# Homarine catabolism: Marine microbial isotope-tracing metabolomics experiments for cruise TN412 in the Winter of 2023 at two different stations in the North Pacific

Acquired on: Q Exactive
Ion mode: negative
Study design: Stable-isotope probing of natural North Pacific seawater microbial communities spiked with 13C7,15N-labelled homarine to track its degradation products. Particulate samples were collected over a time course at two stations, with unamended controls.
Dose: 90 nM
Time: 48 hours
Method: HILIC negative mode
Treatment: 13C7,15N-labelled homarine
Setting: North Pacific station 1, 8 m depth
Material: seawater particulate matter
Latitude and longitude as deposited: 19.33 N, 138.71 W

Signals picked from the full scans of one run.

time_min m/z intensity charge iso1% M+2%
14.72 115.075 2.0e5 - - -
14.72 338.896 3.9e4 - - -
14.72 115.003 3.2e4 - - -
14.74 75.993 1.2e5 - - -
14.74 184.938 4.8e4 - - -
14.74 304.921 3.7e4 - - -
14.74 96.008 2.7e4 - - -
14.76 80.011 4.3e4 - - -
14.76 105.045 4.1e4 - - -
14.77 148.961 1.5e5 - - -
14.77 134.981 1.1e5 - - -
14.77 149.008 6.8e4 - - -
14.77 192.972 6.2e4 - - -
14.77 256.236 3.3e4 - - -
14.77 258.944 3.0e4 - - -
14.77 199.957 3.0e4 - - -
14.77 116.959 2.9e4 - - -
14.77 257.948 2.8e4 - - -
14.79 94.992 1.2e5 - - -
14.79 61.037 4.5e4 - - -
14.79 200.953 3.5e4 - - -
14.79 208.950 3.1e4 - - -
14.79 99.925 2.7e4 - - -
14.79 284.268 2.5e4 - - -
14.80 312.903 3.4e4 - - -
14.80 117.018 3.0e4 - - -
14.82 174.974 5.6e4 - - -
14.83 99.044 3.6e4 - - -
14.83 109.941 2.4e4 - - -
14.85 239.949 3.3e4 - - -
14.85 165.019 3.0e4 - - -
14.85 268.071 2.7e4 - - -
14.87 71.013 3.2e4 - - -
14.88 235.122 3.2e4 - - -
14.88 107.049 2.9e4 - - -
14.88 257.922 2.6e4 - - -
14.90 223.046 5.8e4 - - -
14.91 135.944 2.3e5 - - -
14.91 122.967 7.4e4 - - -
14.91 174.941 2.9e4 - - -
14.93 82.029 3.9e4 - - -
14.94 75.993 1.0e5 - - -
14.94 99.925 2.3e4 - - -
14.96 211.278 4.2e4 - - -
14.96 215.010 3.8e4 - - -
14.97 176.932 1.8e5 - - -
14.97 212.132 4.1e4 - - -
14.99 93.033 2.0e5 - - -
14.99 200.986 1.3e5 - - -
15.01 214.081 1.6e5 - - -
15.01 92.049 9.9e4 - - -
15.02 255.233 2.2e5 - - -
15.27 87.044 3.0e5 - - -
15.30 215.074 2.9e5 - - -
15.30 283.265 2.5e5 - - -
15.33 91.021 2.7e5 - - -
15.33 115.075 2.4e5 - - -
15.36 61.017 2.4e5 - - -
15.38 158.008 2.1e5 - - -
15.42 75.008 1.8e5 - - -
15.44 76.969 1.6e5 - - -
15.46 249.977 2.3e5 - - -
15.49 276.842 1.0e5 - - -
15.55 470.885 1.0e5 - - -
15.57 92.049 1.3e5 - - -
15.57 107.035 7.3e4 - - -
15.57 212.131 4.6e4 - - -
15.58 336.859 1.2e5 - - -
15.60 434.814 1.9e5 - - -
15.60 196.885 1.7e5 - - -
15.60 109.040 9.0e4 - - -
15.60 65.013 5.9e4 - - -
15.62 89.023 8.1e4 - - -
15.63 154.965 1.4e5 - - -
15.63 259.840 9.5e4 - - -
15.65 212.132 4.6e4 - - -
15.68 146.024 4.5e4 - - -
15.70 212.876 3.9e4 - - -
15.71 129.055 5.5e4 - - -
15.73 61.008 3.7e4 - - -
15.76 138.937 6.4e4 - - -
15.77 141.001 9.4e4 - - -
15.77 306.893 6.4e4 - - -
15.77 74.024 4.4e4 - - -
15.79 98.966 6.5e4 - - -
15.79 61.004 5.7e4 - - -
15.79 256.237 3.8e4 - - -
15.79 184.976 2.9e4 - - -
15.81 95.979 4.7e4 - - -
15.81 230.907 3.0e4 - - -
15.82 61.002 2.4e5 - - -
15.82 214.081 1.2e5 - - -
15.82 237.124 5.8e4 - - -
15.82 128.967 3.1e4 - - -
15.84 434.800 3.5e4 - - -
15.86 232.874 5.4e4 - - -
15.87 336.847 9.8e4 - - -
15.87 336.835 4.1e4 - - -
15.87 283.630 3.6e4 - - -
15.87 114.935 3.2e4 - - -
15.89 254.857 2.9e4 - - -
15.90 117.018 8.9e4 - - -
15.90 115.003 2.9e4 - - -
15.92 232.884 3.9e4 - - -
15.92 199.170 3.9e4 - - -
15.92 123.901 3.8e4 - - -
15.92 339.904 2.8e4 - - -
15.93 107.035 7.0e4 - - -
15.93 217.898 3.2e4 - - -
15.93 92.024 3.1e4 - - -
15.93 226.904 2.9e4 - - -
15.95 256.877 5.4e4 - - -
15.95 218.893 4.0e4 - - -
15.95 456.797 3.7e4 - - -
15.95 272.855 3.5e4 - - -
15.96 238.879 1.3e5 - - -
15.96 109.040 9.0e4 - - -
15.96 151.039 4.6e4 - - -
15.96 156.939 4.0e4 - - -
15.98 175.024 1.5e5 - - -
16.00 238.891 5.2e4 - - -
16.00 211.278 4.3e4 - - -
16.00 169.098 2.8e4 - - -
16.00 120.937 2.1e4 - - -
16.01 191.019 8.9e4 - - -
16.01 165.019 8.2e4 - - -
16.03 214.081 1.2e5 - - -
16.03 61.017 1.0e5 - - -
16.05 209.009 1.8e5 - - -
16.06 296.870 5.9e4 - - -
16.06 196.928 3.7e4 - - -
16.08 96.969 1.4e5 - - -
16.09 80.916 4.8e4 - - -
16.09 134.915 4.1e4 - - -
16.11 84.008 5.0e4 - - -
16.13 61.027 6.1e4 - - -
16.14 61.036 7.7e4 - - -
16.14 358.829 4.0e4 - - -
16.14 190.974 2.6e4 - - -
16.16 90.970 2.9e5 - - -
16.17 61.004 4.8e4 - - -
16.19 112.985 4.2e4 - - -
16.19 212.017 3.9e4 - - -
16.19 178.929 3.3e4 - - -
16.19 284.268 3.2e4 - - -
16.19 95.951 2.8e4 - - -
16.21 176.932 1.9e5 - - -
16.21 137.940 1.6e5 - - -
16.21 86.024 4.2e4 - - -
16.21 211.278 3.7e4 - - -
16.21 120.937 2.9e4 - - -
16.21 99.044 2.4e4 - - -
16.21 115.003 2.4e4 - - -
16.22 214.080 1.4e5 - - -
16.22 71.013 4.6e4 - - -
16.22 199.170 3.2e4 - - -
16.22 274.916 2.9e4 - - -
16.22 93.008 2.4e4 - - -
16.25 278.872 4.7e4 - - -
16.25 165.040 2.1e4 - - -
16.29 61.027 6.2e4 - - -
16.29 254.857 2.9e4 - - -
16.29 105.045 2.5e4 - - -
16.30 226.905 2.5e4 - - -
16.32 145.051 4.2e4 - - -
16.32 82.040 4.1e4 - - -
16.32 81.045 4.0e4 - - -
16.32 118.008 2.9e4 - - -
16.32 82.029 2.7e4 - - -
16.32 141.965 2.1e4 - - -
16.34 214.081 1.2e5 - - -
16.34 95.024 2.9e4 - - -
16.34 157.086 2.4e4 - - -
16.35 135.944 2.7e5 - - -
16.35 195.931 4.0e4 - - -
16.37 237.871 8.4e4 - - -
16.37 162.893 5.4e4 - - -
16.37 236.870 5.0e4 - - -
16.37 386.034 4.6e4 - - -
16.37 143.070 2.7e4 - - -
16.38 238.870 9.1e4 - - -
16.38 199.170 4.0e4 - - -
16.38 159.893 3.2e4 - - -
16.38 93.017 3.0e4 - - -
16.40 234.872 7.0e4 - - -
16.40 242.873 4.4e4 - - -
16.40 158.892 2.2e4 - - -
16.41 118.926 3.4e4 - - -
16.41 160.892 3.2e4 - - -
16.43 240.871 9.4e4 - - -
16.43 239.872 5.8e4 - - -
16.46 156.894 3.5e4 - - -
16.48 61.027 6.4e4 - - -
16.50 143.071 2.5e4 - - -
16.50 116.958 2.2e4 - - -
16.53 111.019 3.5e4 - - -
16.53 74.990 3.5e4 - - -
16.53 95.951 2.8e4 - - -
16.55 158.934 1.0e5 - - -
16.55 211.278 3.3e4 - - -
